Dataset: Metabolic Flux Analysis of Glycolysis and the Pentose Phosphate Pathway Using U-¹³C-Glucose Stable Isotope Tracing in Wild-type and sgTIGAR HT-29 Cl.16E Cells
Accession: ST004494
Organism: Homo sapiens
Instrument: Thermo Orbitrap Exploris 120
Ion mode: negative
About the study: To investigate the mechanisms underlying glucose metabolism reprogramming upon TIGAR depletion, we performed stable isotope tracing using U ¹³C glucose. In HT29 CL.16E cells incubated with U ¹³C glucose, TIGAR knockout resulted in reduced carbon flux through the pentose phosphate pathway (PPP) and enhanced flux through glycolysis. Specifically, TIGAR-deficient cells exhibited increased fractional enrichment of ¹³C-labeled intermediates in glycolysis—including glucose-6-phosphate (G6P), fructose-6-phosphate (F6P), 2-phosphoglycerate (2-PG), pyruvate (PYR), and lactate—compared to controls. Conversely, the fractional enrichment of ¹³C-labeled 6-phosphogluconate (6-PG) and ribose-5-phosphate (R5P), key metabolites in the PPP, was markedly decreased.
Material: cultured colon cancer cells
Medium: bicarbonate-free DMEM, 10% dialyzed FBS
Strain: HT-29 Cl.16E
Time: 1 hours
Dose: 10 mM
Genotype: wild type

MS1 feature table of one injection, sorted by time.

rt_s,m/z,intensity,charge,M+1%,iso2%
23,397.2263,5.0e5,-,-,-
23,1012.7937,5.0e5,-,-,-
23,821.5661,4.5e5,1,61,-
23,691.2111,4.3e5,-,-,-
23,193.0869,4.1e5,-,-,-
23,75.9219,4.1e5,-,-,-
23,606.7543,3.8e5,-,-,-
23,183.0119,3.3e5,-,-,-
23,826.5961,3.1e5,-,-,-
23,490.0596,2.5e5,-,-,-
23,158.9391,2.0e5,-,-,-
23,802.5972,1.3e6,1,40,-
23,814.5605,1.3e6,-,-,-
23,679.2809,9.2e5,1,52,71
23,840.5759,9.1e5,-,-,-
23,820.5973,9.1e5,-,-,-
23,184.9843,8.8e5,-,-,-
23,830.5918,8.3e5,1,53,25
23,774.5657,6.6e5,-,-,-
23,793.5352,6.4e5,-,-,-
23,335.2206,6.4e5,-,-,-
23,323.2204,5.6e5,-,-,-
23,419.2391,5.5e5,-,-,-
23,158.0611,4.6e5,-,-,-
23,295.2642,4.5e5,-,-,-
23,298.1296,4.1e5,-,-,-
23,812.5445,3.6e5,1,66,-
23,748.5497,3.5e5,-,-,-
23,372.2754,3.4e5,-,-,-
23,803.5638,3.3e5,-,-,-
23,210.0771,3.1e5,-,-,-
23,852.6118,3.0e5,-,-,-
23,723.2167,2.9e5,-,-,-
23,562.4897,2.9e5,-,-,-
23,445.1870,2.5e5,-,-,-
23,90.8427,2.3e5,-,-,-
24,747.5163,8.6e5,-,-,-
24,201.0710,7.5e5,-,-,-
24,381.1343,5.6e5,-,-,-
24,87.8405,4.8e5,-,-,-
24,667.2811,4.1e5,-,-,-
24,868.6051,3.9e5,-,-,-
24,277.1445,7.0e5,-,-,-
24,872.5633,6.6e5,-,-,-
24,152.0354,5.6e5,-,-,-
24,238.0721,5.5e5,-,-,-
24,556.2681,4.6e5,-,-,-
24,251.2017,3.7e5,-,-,-
24,89.0244,3.5e5,-,-,-
24,149.0608,3.5e5,-,-,-
24,734.4970,3.3e5,-,-,-
24,312.2545,2.9e5,-,-,-
24,149.0096,2.7e5,-,-,-
24,764.5452,1.5e6,-,-,-
24,776.5808,1.5e6,1,62,18
24,356.2628,1.3e6,-,-,-
24,842.5916,1.2e6,1,55,-
24,748.5281,7.7e5,1,50,-
24,370.2785,6.9e5,-,-,-
24,841.5787,5.2e5,-,-,-
24,262.9760,4.7e5,-,-,-
24,165.0408,4.6e5,-,-,-
24,839.5631,4.6e5,-,-,-
24,653.2654,4.0e5,-,-,-
24,321.1496,3.7e5,-,-,-
24,771.5295,3.7e5,-,-,-
24,847.6173,2.0e5,-,-,-
25,746.5134,1.9e6,-,-,-
25,720.4976,1.7e6,1,43,-
25,804.5766,1.2e6,1,53,15
25,342.2471,1.1e6,-,-,-
25,802.5602,1.1e6,-,-,-
25,722.5134,1.0e6,1,51,-
25,799.5607,9.7e5,-,-,-
25,354.2472,9.6e5,1,27,-
25,773.5468,8.7e5,1,56,-
25,864.5759,7.1e5,-,-,-
25,898.5789,6.1e5,-,-,-
25,815.5638,5.7e5,-,-,-
25,90.7313,5.6e5,-,-,-
25,239.2017,5.3e5,-,-,-
25,737.5168,4.8e5,-,-,-
25,827.5938,4.2e5,-,-,-
25,321.2200,4.2e5,-,-,-
25,580.2682,3.1e5,-,-,-
25,765.5264,3.0e5,-,-,-
25,745.5146,3.0e5,-,-,-
25,84.7260,2.9e5,-,-,-
25,88.0404,2.7e5,-,-,-
25,554.2526,2.7e5,-,-,-
25,257.1395,2.7e5,-,-,-
25,986.7780,2.6e5,-,-,-
25,87.6166,2.6e5,-,-,-
25,309.1532,2.4e5,-,-,-
25,330.2273,2.2e5,-,-,-
25,791.5198,2.2e5,-,-,-
25,283.1106,2.1e5,-,-,-
25,343.2278,2.1e5,-,-,-
25,93.8458,1.9e5,-,-,-
25,225.1860,2.0e6,1,25,-
25,195.1390,1.7e6,-,-,-
25,776.5450,9.5e5,1,62,-
25,329.2350,6.9e5,-,-,-
25,309.2048,5.7e5,-,-,-
25,742.5390,5.4e5,-,-,-
25,534.2836,4.8e5,1,31,-
25,772.5302,4.7e5,-,-,-
25,299.1493,4.4e5,-,-,-
25,786.5293,3.2e5,1,45,84
25,339.1813,3.2e5,-,-,-
25,87.9521,2.6e5,-,-,-
25,821.6015,2.5e5,-,-,-
25,321.2436,2.2e5,-,-,-
25,283.1552,2.1e5,-,-,-
25,847.5825,1.9e5,1,86,-
25,217.9765,1.8e6,-,-,-
25,750.5289,3.9e5,-,-,-
25,715.5111,3.5e5,-,-,-
25,766.5400,3.1e5,-,-,-
25,926.6096,2.5e5,-,-,-
25,154.0636,2.0e5,-,-,-
25,441.2705,2.0e5,-,-,-
25,223.1703,1.9e5,-,-,-
25,239.1289,1.7e6,1,14,-
25,135.0452,1.2e6,-,-,-
25,736.5130,1.1e6,-,-,-
25,144.0455,7.4e5,-,-,-
25,349.1445,7.0e5,1,26,-
25,319.2279,5.0e5,-,-,-
25,357.2657,4.5e5,-,-,-
25,197.0204,4.0e5,-,-,-
25,317.2122,3.5e5,-,-,-
25,234.9837,3.2e5,-,-,-
25,373.1445,3.0e5,-,-,-
25,150.0019,2.9e5,-,-,-
25,211.1704,2.8e5,-,-,-
25,792.5360,2.6e5,-,-,-
25,283.1374,2.5e5,-,-,-
25,794.5381,2.5e5,-,-,-
25,736.4928,2.2e5,-,-,-
25,210.1581,2.1e5,-,-,-
25,740.5241,2.1e5,-,-,-
25,169.0871,1.9e5,-,-,-
26,168.9894,1.2e6,-,-,-
26,295.2280,8.3e5,1,34,-
26,151.0401,7.3e5,-,-,-
26,248.9734,4.7e5,-,-,-
26,195.0663,4.3e5,-,-,-
26,293.2123,4.2e5,-,-,-
26,694.4662,3.4e5,-,-,-
26,196.1424,3.2e5,-,-,-
26,283.2279,2.8e5,-,-,-
26,738.5077,2.4e5,-,-,-
26,121.0295,1.6e6,1,14,-
26,224.0564,1.3e6,-,-,-
26,706.4301,9.0e5,1,38,-
26,714.5077,8.5e5,-,-,-
26,765.5485,6.7e5,1,21,-
26,207.1390,5.1e5,-,-,-
26,281.1732,4.4e5,-,-,-
26,362.2912,3.9e5,-,-,-
26,351.1237,3.9e5,-,-,-
26,223.1340,3.8e5,-,-,-
26,760.5127,2.8e5,-,-,-
26,287.1427,2.8e5,-,-,-
26,267.1965,2.4e5,-,-,-
26,325.1575,2.3e5,-,-,-
26,136.0166,2.2e5,-,-,-
26,873.5662,1.9e5,-,-,-
26,664.4193,1.9e5,-,-,-
26,734.4611,1.4e6,1,35,10
26,255.1967,4.3e5,-,-,-
26,273.1708,3.7e5,-,-,-
26,300.2626,3.6e5,-,-,-
26,686.4766,2.7e5,-,-,-
26,388.2703,2.3e5,-,-,-
26,168.0302,1.9e5,-,-,-
26,708.4459,1.3e6,1,45,-
26,197.1547,1.1e6,-,-,-
26,311.2228,7.7e5,1,23,-
26,94.0047,3.8e5,-,-,-
26,688.4924,2.8e5,-,-,-
26,285.1344,2.7e5,-,-,-
26,413.2091,2.6e5,-,-,-
26,314.1035,2.6e5,-,-,-
26,114.0561,2.2e5,-,-,-
26,586.9438,2.0e5,-,-,-
26,263.1652,1.9e5,-,-,-
26,632.3932,1.9e5,-,-,-
27,225.0720,4.0e5,-,-,-
27,185.1547,1.9e6,1,12,-
27,313.1810,2.6e5,-,-,-
27,285.2435,2.2e5,-,-,-
27,167.0615,3.0e5,-,-,-
27,354.1088,2.6e5,-,-,-
27,224.1656,2.5e5,-,-,-
28,230.9969,8.6e5,-,-,-
28,277.1445,8.1e5,1,17,-
28,249.1496,6.2e5,1,16,-
28,680.4144,5.6e5,1,41,-
28,84.9906,5.4e5,-,-,-
28,241.1810,3.5e5,-,-,-
28,183.1390,3.5e5,-,-,-
28,632.3575,2.0e5,-,-,-
28,245.1394,1.9e5,-,-,-
28,315.1966,2.3e5,-,-,-
28,183.0047,1.9e6,-,-,-
28,353.0489,1.7e6,1,21,-
28,182.0095,5.9e5,-,-,-
28,654.3412,2.9e5,-,-,-
28,762.5849,2.6e5,1,39,-
28,241.0731,1.4e6,1,14,-
28,251.1653,8.6e5,1,16,-
28,630.3414,3.8e5,1,43,-
28,283.1340,3.5e5,-,-,-
28,257.2122,2.0e5,-,-,-
28,656.3572,1.9e5,-,-,-
29,146.9660,1.3e6,-,-,-
29,162.9824,1.3e6,-,-,-
29,93.0094,1.2e6,-,-,-
29,313.2385,6.1e5,-,-,-
29,606.3414,4.9e5,-,-,-
29,253.1234,4.6e5,1,20,58
29,534.3200,3.5e5,1,30,-
29,547.2617,2.0e5,-,-,-
29,349.2020,2.0e5,-,-,-
29,273.1272,1.8e6,2,25,-
29,582.3419,1.2e6,-,-,-
29,295.1340,8.4e5,1,22,-
29,761.5817,6.5e5,-,-,-
29,759.5658,5.2e5,1,39,-
29,227.1653,3.6e5,-,-,-
29,591.3416,2.5e5,1,38,-
29,469.3646,2.1e5,-,-,-
29,215.0020,1.7e6,1,7,-
29,221.1547,1.4e6,1,12,-
29,135.0452,3.3e5,-,-,-
29,378.1534,3.3e5,-,-,-
29,733.5502,2.8e5,1,43,-
29,220.1468,2.6e5,-,-,-
29,375.1788,2.5e5,-,-,-
29,283.1915,6.7e5,1,20,-
29,169.1234,5.2e5,-,-,-
29,628.3256,2.7e5,1,35,-
29,594.3411,2.4e5,-,-,-
29,563.3103,2.1e5,1,33,-
30,309.1705,4.7e5,1,22,-
30,85.0043,4.3e5,-,-,-
30,583.3451,3.8e5,1,20,-
30,315.2541,3.7e5,1,31,-
30,243.1966,3.5e5,-,-,-
30,225.0076,2.1e5,-,-,-
30,239.1263,1.2e6,1,13,-
30,146.9660,1.6e6,-,-,-
30,237.1860,5.0e5,1,19,-
30,281.1759,3.6e5,1,17,-
31,554.3094,7.0e5,1,34,14
31,213.1496,4.6e5,-,-,-
31,414.2133,4.2e5,1,25,-
31,281.1184,3.6e5,-,-,-
31,373.1040,3.4e5,-,-,-
31,159.0564,3.1e5,-,-,-
31,508.2946,2.4e5,-,-,-
31,172.0404,4.5e5,-,-,-
31,225.1496,3.1e5,-,-,-
31,269.1395,1.6e6,1,21,-
31,555.2931,7.5e5,1,16,12
31,72.9931,4.0e5,-,-,-
31,610.2764,3.5e5,-,-,-
31,121.0408,3.3e5,-,-,-
31,588.2920,2.6e5,-,-,-
31,93.0458,2.3e5,-,-,-
31,107.0502,2.1e5,-,-,-
31,229.1809,2.0e5,-,-,-
32,530.2890,1.0e6,1,33,-
32,203.0020,3.4e5,-,-,-
32,608.2605,2.6e5,1,39,-
32,193.0904,2.5e5,-,-,-
32,259.1115,2.4e5,-,-,-
32,285.2072,7.1e5,1,17,-
32,270.2075,7.0e5,-,-,-
32,297.1132,4.8e5,1,22,-
32,289.1657,4.4e5,-,-,-
32,881.5188,3.9e5,1,54,-
32,538.3515,3.8e5,1,33,-
32,226.0179,3.1e5,-,-,-
32,613.2507,2.9e5,1,28,-
32,634.2763,2.4e5,-,-,-
32,585.3521,2.4e5,-,-,-
32,482.2946,2.4e5,-,-,-
32,225.1109,2.2e5,-,-,-
32,786.5293,9.4e5,1,41,-
32,300.0878,5.1e5,-,-,-
32,883.5347,4.3e5,1,57,-
32,134.8947,4.1e5,-,-,-
32,199.1340,3.8e5,-,-,-
32,359.0884,3.7e5,-,-,-
32,885.5498,3.4e5,1,62,-
32,509.2882,3.3e5,-,-,-
32,129.0558,3.0e5,-,-,-
32,225.1860,2.9e5,-,-,-
32,273.1342,2.5e5,-,-,-
32,784.5138,2.4e5,1,40,-
32,859.5343,2.3e5,-,-,-
32,726.4564,2.3e5,1,36,-
32,611.2350,2.1e5,-,-,-
32,608.3924,1.9e5,-,-,-
32,909.5497,1.8e5,-,-,-
32,504.2733,1.4e6,1,25,-
32,758.4978,1.1e6,1,52,-
32,602.3465,1.0e6,1,38,-
32,626.3463,8.0e5,1,45,-
32,568.3621,7.9e5,1,26,-
32,628.3624,7.5e5,1,37,-
32,833.5187,7.5e5,1,64,-
32,835.5346,6.7e5,1,56,24
32,760.5141,6.7e5,1,52,-
32,297.1343,6.1e5,-,-,-
32,508.3408,5.7e5,1,28,-
32,566.3827,5.3e5,1,27,-
32,557.3207,5.0e5,-,-,-
32,732.4822,4.9e5,1,42,-
32,335.1476,4.7e5,-,-,-
32,267.1027,4.5e5,-,-,-
32,492.3460,4.4e5,-,-,-
32,568.3987,4.1e5,1,28,-
32,502.2576,4.0e5,-,-,-
32,861.5499,3.8e5,1,59,-
32,492.2732,3.4e5,-,-,-
32,367.1551,3.3e5,-,-,-
32,857.5183,3.2e5,1,49,-
32,805.4869,2.9e5,-,-,-
32,662.3653,2.9e5,1,36,-
32,583.3350,2.7e5,-,-,-
32,201.1132,2.3e5,-,-,-
33,365.1176,1.4e6,1,17,-
33,464.3147,1.2e6,1,21,-
33,540.3672,1.1e6,1,29,-
33,537.3311,9.7e5,1,27,-
33,578.3464,7.8e5,1,36,-
33,807.5033,7.3e5,1,56,15
33,401.0878,7.1e5,-,-,-
33,636.3493,6.4e5,1,25,-
33,287.2228,6.3e5,-,-,-
33,215.1653,5.8e5,-,-,-
33,163.0612,5.7e5,-,-,-
33,563.3465,5.5e5,1,21,-
33,256.1919,5.4e5,-,-,-
33,604.3624,5.0e5,1,43,-
33,198.0771,4.9e5,-,-,-
33,249.0322,4.7e5,-,-,-
33,566.3462,4.5e5,1,31,-
33,241.1446,4.2e5,-,-,-
33,600.3309,4.0e5,1,37,-
33,339.0407,3.9e5,-,-,-
33,483.1696,3.8e5,-,-,-
33,565.3623,3.6e5,1,39,-
33,327.2178,3.0e5,-,-,-
33,341.0377,2.9e5,-,-,-
33,664.3813,2.9e5,-,-,-
33,530.3021,2.4e5,-,-,-
33,345.1553,2.3e5,-,-,-
33,435.2517,2.2e5,-,-,-
33,526.3148,1.6e6,1,28,-
33,526.2943,1.4e6,1,26,-
33,221.0819,1.3e6,-,-,-
33,285.1262,1.2e6,1,12,-
33,514.3247,9.1e5,1,27,-
33,287.1401,7.5e5,-,-,-
33,277.0176,7.4e5,-,-,-
33,699.4170,5.8e5,1,48,-
33,540.3307,5.1e5,1,36,-
33,255.1026,4.9e5,-,-,-
33,345.2283,4.8e5,1,21,-
33,502.2941,4.5e5,1,25,-
33,185.1183,4.3e5,-,-,-
33,177.0921,4.2e5,-,-,-
33,462.2991,4.2e5,-,-,-
33,444.1875,4.0e5,-,-,-
33,713.3969,3.9e5,1,54,-
33,94.0298,3.9e5,-,-,-
33,227.0132,3.7e5,-,-,-
33,639.3962,3.5e5,-,-,-
33,450.2069,3.4e5,-,-,-
33,227.1289,3.4e5,-,-,-
33,725.3883,3.3e5,-,-,-
33,295.1552,3.2e5,-,-,-
33,678.3990,3.1e5,-,-,-
33,225.1609,3.0e5,-,-,-
33,251.1078,2.8e5,-,-,-
33,259.1915,2.8e5,-,-,-
33,301.2021,2.8e5,-,-,-
33,450.2991,2.8e5,-,-,-
33,408.2238,2.7e5,-,-,-
33,740.4929,2.6e5,1,37,-
33,535.3151,2.6e5,-,-,-
33,463.1952,2.5e5,-,-,-
33,466.1692,2.4e5,-,-,-
33,299.1864,2.4e5,-,-,-
33,257.1759,2.4e5,-,-,-
